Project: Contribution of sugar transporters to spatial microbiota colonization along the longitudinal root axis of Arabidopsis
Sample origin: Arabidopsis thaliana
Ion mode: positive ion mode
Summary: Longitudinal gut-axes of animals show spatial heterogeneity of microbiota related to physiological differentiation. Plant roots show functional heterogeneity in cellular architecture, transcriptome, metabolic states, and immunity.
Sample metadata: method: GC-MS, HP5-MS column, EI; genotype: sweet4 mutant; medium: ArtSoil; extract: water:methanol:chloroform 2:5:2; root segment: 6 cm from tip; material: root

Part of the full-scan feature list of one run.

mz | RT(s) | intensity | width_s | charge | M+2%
245.0 | 656 | 4.1e4 | 2 | 1 | 13
189.1 | 656 | 3.1e4 | 2 | - | -
190.1 | 656 | 2.6e4 | 2 | - | -
133.0 | 656 | 2.4e4 | 2 | - | -
175.0 | 656 | 1.8e4 | 2 | 1 | 17
335.1 | 656 | 1.7e4 | 2 | 1 | 15
174.1 | 661 | 1.3e4 | 2 | - | -
73.0 | 662 | 4.5e4 | 2 | 1 | -
117.1 | 662 | 2.7e4 | 2 | 1 | 9
116.1 | 662 | 1.7e4 | 2 | - | -
159.1 | 667 | 1.4e5 | 2 | 1 | 5
73.1 | 667 | 9.0e4 | 2 | 1 | -
83.1 | 667 | 8.0e4 | 2 | 1 | -
155.1 | 667 | 7.7e4 | 2 | 1 | 5
97.1 | 667 | 6.9e4 | 2 | 1 | 7
75.0 | 667 | 6.2e4 | 2 | - | -
215.1 | 667 | 4.5e4 | 2 | - | -
143.0 | 667 | 4.4e4 | 2 | 1 | 25
69.1 | 667 | 3.5e4 | 2 | - | -
117.0 | 667 | 3.0e4 | 2 | 1 | 10
139.1 | 667 | 2.8e4 | 2 | 1 | 30
213.1 | 667 | 2.0e4 | 2 | - | -
125.1 | 667 | 2.0e4 | 2 | - | -
111.1 | 667 | 1.8e4 | 2 | 1 | -
127.1 | 667 | 1.8e4 | 2 | 1 | -
216.1 | 667 | 5.7e4 | 2 | 1 | 6
245.1 | 667 | 4.8e4 | 2 | 1 | 7
231.1 | 667 | 2.2e4 | 2 | 1 | 7
129.0 | 667 | 1.4e4 | 2 | - | -
174.1 | 669 | 2.0e4 | 2 | - | -
176.1 | 674 | 2.4e4 | 2 | 1 | 10
217.1 | 674 | 3.5e4 | 2 | - | -
232.1 | 675 | 1.6e5 | 2 | 1 | 9
218.1 | 675 | 3.0e4 | 2 | - | -
100.0 | 675 | 2.1e4 | 2 | - | -
156.1 | 676 | 4.0e5 | 2 | 1 | 5
73.1 | 676 | 1.1e5 | 3 | - | -
258.1 | 676 | 4.3e4 | 2 | 1 | 12
230.1 | 676 | 3.3e4 | 2 | 1 | -
84.0 | 677 | 2.3e4 | 2 | - | -
